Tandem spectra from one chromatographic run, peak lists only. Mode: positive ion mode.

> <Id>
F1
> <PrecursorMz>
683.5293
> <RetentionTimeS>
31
"mz","Abundance"
"93.0720","1"
"113.0617","1"
"125.0202","14"
"299.2205","1"
"341.2485","2"
"401.1592","1"
"401.2670","100"
"402.2687","28"
"403.2676","6"
"404.2856","1"
"496.2786","1"
"683.5201","11"

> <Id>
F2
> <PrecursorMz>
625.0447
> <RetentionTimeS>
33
"mz","Abundance"
"289.9418","1"
"331.9532","2"
"351.9599","1"
"393.9702","4"
"413.9753","2"
"415.9727","2"
"455.9868","3"
"457.9837","1"
"475.9937","4"
"477.9884","6"
"478.9890","1"
"540.0061","16"
"541.0081","3"
"558.0165","5"
"559.0202","1"
"622.0290","100"
"623.0326","33"

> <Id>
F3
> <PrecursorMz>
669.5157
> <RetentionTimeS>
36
"mz","Abundance"
"455.9804","4"
"518.0107","4"
"519.0096","4"
"540.0097","9"
"541.0036","4"
"582.0227","6"
"602.0159","12"
"622.0290","100"
"623.0329","19"
"624.0273","4"
"639.9444","5"

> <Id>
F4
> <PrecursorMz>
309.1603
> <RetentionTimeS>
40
"mz","Abundance"
"104.1061","7"
"129.0265","16"
"129.1011","4"
"146.0376","5"
"151.0377","7"
"159.0479","4"
"181.0493","93"
"182.0546","10"
"189.0607","4"
"202.0652","4"
"215.0341","6"
"216.0415","4"
"220.0418","7"
"225.0747","73"
"226.0785","12"
"231.0641","55"
"232.0679","8"
"242.0573","10"
"259.0251","6"
"260.0683","28"
"261.0649","4"
"262.0625","5"
"263.0748","6"
"274.0457","4"
"275.0919","100"
"276.0482","6"
"276.0947","13"
"277.0899","4"

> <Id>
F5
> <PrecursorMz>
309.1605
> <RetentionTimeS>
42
"mz","Abundance"
"120.0824","6"
"129.0264","19"
"151.0385","9"
"164.0460","5"
"173.0492","7"
"181.0494","100"
"182.0539","10"
"188.0452","6"
"202.0636","6"
"203.0367","9"
"214.0615","5"
"220.0372","8"
"225.0746","92"
"226.0804","9"
"231.0647","57"
"232.0715","6"
"234.0471","5"
"242.0630","9"
"245.0415","5"
"259.0215","8"
"260.0690","33"
"263.0719","8"
"271.0980","8"
"275.0898","92"
"276.0950","15"
"291.0618","9"
"293.0440","5"
"295.0990","6"

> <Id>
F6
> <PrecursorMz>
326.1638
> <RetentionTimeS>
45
"mz","Abundance"
"107.0480","20"
"128.0924","3"
"132.0834","4"
"136.0643","4"
"146.0704","4"
"148.0605","47"
"149.0660","6"
"152.1101","4"
"159.0629","5"
"160.0660","7"
"162.0807","4"
"176.0923","3"
"179.0919","3"
"185.0821","4"
"202.1039","10"
"220.1205","100"
"221.0389","4"
"221.1220","5"
"222.1306","4"
"250.9814","3"
"326.1617","11"

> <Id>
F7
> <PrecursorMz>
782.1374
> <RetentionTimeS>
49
"mz","Abundance"
"144.0800","100"
"145.0834","14"
"161.1079","10"
"162.1070","2"
"622.0290","21"
"623.0327","3"

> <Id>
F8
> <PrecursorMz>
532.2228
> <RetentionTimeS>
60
"mz","Abundance"
"143.0389","4"
"175.0863","4"
"216.0913","5"
"220.1158","5"
"231.0690","6"
"250.0606","6"
"265.0899","5"
"275.0934","17"
"277.1047","4"
"282.0859","4"
"293.0753","5"
"297.1070","4"
"298.1060","4"
"298.9038","4"
"315.1268","4"
"325.1073","10"
"341.1004","5"
"342.1072","4"
"354.0956","5"
"357.1308","8"
"473.1423","100"
"474.1447","30"
"475.1558","6"

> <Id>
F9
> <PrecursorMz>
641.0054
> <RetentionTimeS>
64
"mz","Abundance"
"235.0465","5"
"305.1144","5"
"321.2159","5"
"332.9288","5"
"448.1280","4"
"478.9755","5"
"518.0016","12"
"540.0243","6"
"562.0165","10"
"582.0145","8"
"583.0219","5"
"602.0241","100"
"603.0296","16"

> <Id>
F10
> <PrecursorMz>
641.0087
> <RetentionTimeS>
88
"mz","Abundance"
"337.1995","4"
"339.2112","4"
"373.9633","4"
"455.9858","5"
"493.9389","4"
"499.9846","5"
"518.0038","13"
"520.0058","5"
"540.0060","8"
"562.0125","4"
"582.0191","10"
"601.9485","7"
"602.0228","100"
"603.0258","12"
"604.0328","4"
"617.9799","4"
"619.9565","6"
"622.0244","5"
"637.9866","8"

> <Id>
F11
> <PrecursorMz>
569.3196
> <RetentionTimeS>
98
"mz","Abundance"
"101.0739","2"
"186.0940","3"
"569.3122","100"

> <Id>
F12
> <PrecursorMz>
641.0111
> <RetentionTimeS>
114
"mz","Abundance"
"270.0083","6"
"331.9610","6"
"339.2171","6"
"393.9645","5"
"519.9981","10"
"521.9980","7"
"540.0081","7"
"542.0087","8"
"562.0108","10"
"582.0121","20"
"599.9434","5"
"601.9232","10"
"602.0245","100"
"603.0244","16"

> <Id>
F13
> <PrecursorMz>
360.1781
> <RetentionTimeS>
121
"mz","Abundance"
"120.0811","24"
"122.0923","28"
"207.0575","38"
"303.1197","23"
"338.2106","41"
"339.2196","100"
"347.1560","34"
"357.2294","43"
"357.6642","26"

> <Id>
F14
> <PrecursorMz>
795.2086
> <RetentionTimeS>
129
"mz","Abundance"
"110.0709","50"
"120.0815","9"
"127.0874","5"
"155.0790","8"
"209.1052","6"
"213.0844","5"
"262.1312","6"
"263.1378","100"
"264.1417","20"
"283.1373","5"
"310.1410","13"
"311.1407","10"
"350.1413","9"
"367.1612","6"
"372.1698","5"
"382.1877","11"
"400.1956","7"
"415.2065","5"
"443.2061","8"
"464.2170","17"
"492.2273","9"
"527.7435","6"
"558.2325","6"
"634.2920","5"
"655.2815","5"
"705.3411","5"
"729.9394","6"
"792.3334","5"

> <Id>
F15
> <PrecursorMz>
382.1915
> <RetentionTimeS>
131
"mz","Abundance"
"123.0414","44"
"131.9901","40"
"159.1160","100"
"176.0701","39"
"183.0769","50"
"191.0936","40"
"193.0510","46"
"209.0731","62"
"215.0559","84"
"219.0735","53"
"247.9355","41"
"254.9251","44"
"290.9287","39"
"303.1418","41"
"331.2169","57"
"332.2160","61"
"339.2160","99"
"348.1716","39"

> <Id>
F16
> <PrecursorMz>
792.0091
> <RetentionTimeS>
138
"mz","Abundance"
"110.0712","56"
"127.0876","6"
"155.0813","13"
"209.1019","8"
"213.0850","8"
"262.1262","5"
"263.1379","100"
"264.1417","16"
"283.1372","10"
"310.1407","14"
"311.1326","11"
"312.1330","5"
"350.1447","10"
"354.1569","5"
"372.1714","7"
"382.1880","8"
"400.1929","6"
"443.2063","7"
"464.2141","13"
"465.2070","5"
"492.2214","11"
"528.2458","8"
"577.2680","6"
"655.2764","8"
"705.3442","7"
"706.3248","6"
"729.9362","8"
"764.3329","6"

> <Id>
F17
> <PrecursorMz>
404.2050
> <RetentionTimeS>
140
"mz","Abundance"
"100.9938","66"
"117.9573","68"
"125.9905","53"
"140.0424","65"
"150.9556","54"
"158.9910","52"
"160.0318","65"
"177.0187","74"
"237.0985","54"
"241.1313","52"
"243.1096","66"
"245.1307","60"
"247.9338","74"
"251.0760","58"
"259.0608","55"
"261.1018","93"
"261.1292","100"
"277.0912","73"
"303.1476","73"
"306.1515","54"
"321.2052","99"
"326.0981","57"
"337.2249","84"
"339.2165","81"
"384.0844","57"

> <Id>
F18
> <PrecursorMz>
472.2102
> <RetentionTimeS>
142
"mz","Abundance"
"84.9620","2"
"110.0729","9"
"133.0692","4"
"135.1178","2"
"137.0533","2"
"139.0508","2"
"151.0375","3"
"164.0707","2"
"166.0988","4"
"178.0331","2"
"178.0975","40"
"179.1034","5"
"181.0332","2"
"184.1091","13"
"185.1135","2"
"196.1066","100"
"197.1076","14"
"198.1056","2"
"245.0405","2"
"265.0583","2"
"279.1895","2"
"293.1529","3"
"334.1405","6"
"337.1964","2"
"454.2047","4"
"472.2163","5"

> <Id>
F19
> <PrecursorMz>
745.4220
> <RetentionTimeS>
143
"mz","Abundance"
"87.0403","1"
"337.2120","1"
"339.2351","2"
"388.1728","1"
"602.0519","1"
"622.0509","2"
"684.4062","2"
"705.9669","2"
"745.4185","100"

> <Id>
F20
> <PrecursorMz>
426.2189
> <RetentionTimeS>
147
"mz","Abundance"
"108.0426","37"
"109.0686","37"
"123.0421","39"
"129.1001","37"
"133.0808","37"
"137.0655","45"
"170.1229","35"
"172.0873","46"
"180.1025","100"
"206.0476","38"
"278.1012","48"
"335.0785","45"
"339.2552","39"
"349.1809","44"
"381.1021","37"
"393.1744","34"
"426.2232","52"

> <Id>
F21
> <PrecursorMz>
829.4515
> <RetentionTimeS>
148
"mz","Abundance"
"337.1999","88"
"409.1511","76"
"644.0187","100"
"673.1647","88"

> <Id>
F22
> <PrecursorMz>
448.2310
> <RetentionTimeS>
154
"mz","Abundance"
"107.0481","100"
"120.0792","72"
"130.0698","53"
"180.1095","58"
"182.1369","62"
"245.1280","53"
"287.1541","70"
"304.1326","58"
"305.1538","59"
"318.1841","54"
"391.1864","66"
"407.1585","59"
"435.2166","59"
"437.2198","55"
"446.2191","77"
"446.3256","53"

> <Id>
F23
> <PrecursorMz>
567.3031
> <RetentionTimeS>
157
"mz","Abundance"
"87.0474","6"
"99.0456","7"
"133.0842","10"
"145.0180","6"
"155.0689","12"
"161.1358","7"
"189.0524","6"
"199.0971","11"
"217.1040","20"
"248.0927","6"
"261.1283","9"
"287.1586","7"
"305.1494","12"
"321.1314","6"
"349.1808","7"
"350.1895","9"
"391.2003","6"
"393.2054","8"
"435.2155","11"
"437.2433","6"
"438.2565","7"
"482.2713","9"
"527.2623","8"
"535.7722","14"
"564.2874","13"
"564.7944","26"
"565.2942","11"
"567.3030","100"

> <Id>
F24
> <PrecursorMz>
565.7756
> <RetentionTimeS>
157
"mz","Abundance"
"121.0653","37"
"129.0991","66"
"133.0870","100"
"161.0987","50"
"161.1292","48"
"173.0751","34"
"177.1093","44"
"180.1020","39"
"195.0716","42"
"219.1200","36"
"233.0734","48"
"243.1190","39"
"251.0788","61"
"257.0350","39"
"261.1206","77"
"267.0872","38"
"273.2315","42"
"277.0922","63"
"283.0946","40"
"305.1548","64"
"349.1730","41"
"379.2206","34"
"393.2059","81"
"457.1773","40"
"457.7161","38"
"535.7686","60"
"542.2700","47"
"564.2314","43"

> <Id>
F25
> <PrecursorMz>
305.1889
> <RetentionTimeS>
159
"mz","Abundance"
"95.0759","5"
"107.0727","4"
"108.0795","15"
"120.0791","12"
"121.0833","7"
"124.0771","32"
"132.0831","4"
"138.0907","12"
"140.9171","4"
"150.0938","5"
"162.0898","9"
"163.0833","4"
"166.0901","6"
"167.0358","4"
"167.0952","4"
"180.1015","100"
"181.1049","21"
"183.0829","5"
"200.1387","5"
"202.1087","6"
"231.0944","5"
"243.1132","5"
"244.1093","5"
"245.1581","13"
"288.1003","4"

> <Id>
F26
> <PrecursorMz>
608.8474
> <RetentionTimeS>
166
"mz","Abundance"
"89.0621","20"
"126.0847","17"
"131.0673","18"
"133.0852","47"
"137.0585","27"
"183.1111","16"
"243.1214","15"
"248.1171","16"
"261.1350","26"
"277.0967","28"
"303.0919","14"
"305.1167","16"
"305.1578","47"
"344.1729","21"
"345.1824","84"
"349.1870","31"
"375.1965","19"
"393.2067","59"
"437.2387","73"
"438.2455","20"
"470.2201","15"
"470.2629","100"
"471.2658","18"
"484.2423","34"
"486.2608","98"
"507.2734","17"
"525.2750","18"
"565.3025","15"

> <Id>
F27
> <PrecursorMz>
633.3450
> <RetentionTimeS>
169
"mz","Abundance"
"89.0597","11"
"111.0477","5"
"133.0883","12"
"177.1109","5"
"217.1072","5"
"261.1301","10"
"287.1456","6"
"294.1121","6"
"305.1614","5"
"321.1287","6"
"343.1655","45"
"344.1147","6"
"344.1706","100"
"349.1800","8"
"365.1436","5"
"393.2162","7"
"437.2340","6"
"468.2448","6"
"469.2564","16"
"481.2728","6"
"512.2329","18"
"525.2870","4"
"565.2891","5"
"622.0322","5"
"630.3353","15"
"630.8431","13"
"631.3297","11"
"633.3382","100"

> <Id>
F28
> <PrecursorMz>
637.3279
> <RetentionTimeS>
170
"mz","Abundance"
"271.1430","2"
"343.1636","41"
"344.1711","100"
"345.1758","17"
"346.1782","2"
"468.2457","2"
"469.2559","16"
"470.2596","6"
"471.2603","1"
"512.2367","10"
"513.2408","4"
"602.0218","3"
"633.8287","2"
"634.3484","1"
"634.8369","1"
"637.3257","27"

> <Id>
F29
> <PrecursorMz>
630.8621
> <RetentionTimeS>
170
"mz","Abundance"
"89.0621","27"
"127.0354","27"
"133.0882","44"
"135.1066","28"
"137.0630","47"
"177.1139","47"
"199.0723","31"
"217.1052","79"
"235.1066","32"
"261.1321","65"
"283.1693","29"
"294.1115","35"
"305.1594","94"
"306.1555","30"
"332.1826","26"
"349.1845","75"
"373.1902","25"
"393.2010","73"
"394.1955","34"
"437.2354","100"
"438.2342","32"
"481.2571","86"
"491.1662","25"
"509.2288","25"
"525.2925","26"
"526.2856","32"
"569.3134","38"
"591.2802","28"

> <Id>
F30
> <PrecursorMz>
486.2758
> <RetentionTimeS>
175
"mz","Abundance"
"138.9204","3"
"151.0371","3"
"172.1097","3"
"182.0884","6"
"210.0799","3"
"233.1656","3"
"241.0869","3"
"243.0678","3"
"244.0724","3"
"259.0692","3"
"289.0981","4"
"301.1618","4"
"311.1226","3"
"337.2117","3"
"344.1908","4"
"345.0376","3"
"361.0963","3"
"361.1866","100"
"362.1300","3"
"362.1823","17"
"486.2692","15"

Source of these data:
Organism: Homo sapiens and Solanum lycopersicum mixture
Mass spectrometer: maXis
Material: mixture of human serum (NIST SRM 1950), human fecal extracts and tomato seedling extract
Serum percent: 25
Extract: 70/30 methanol/water, SPE Oasis HLB
Data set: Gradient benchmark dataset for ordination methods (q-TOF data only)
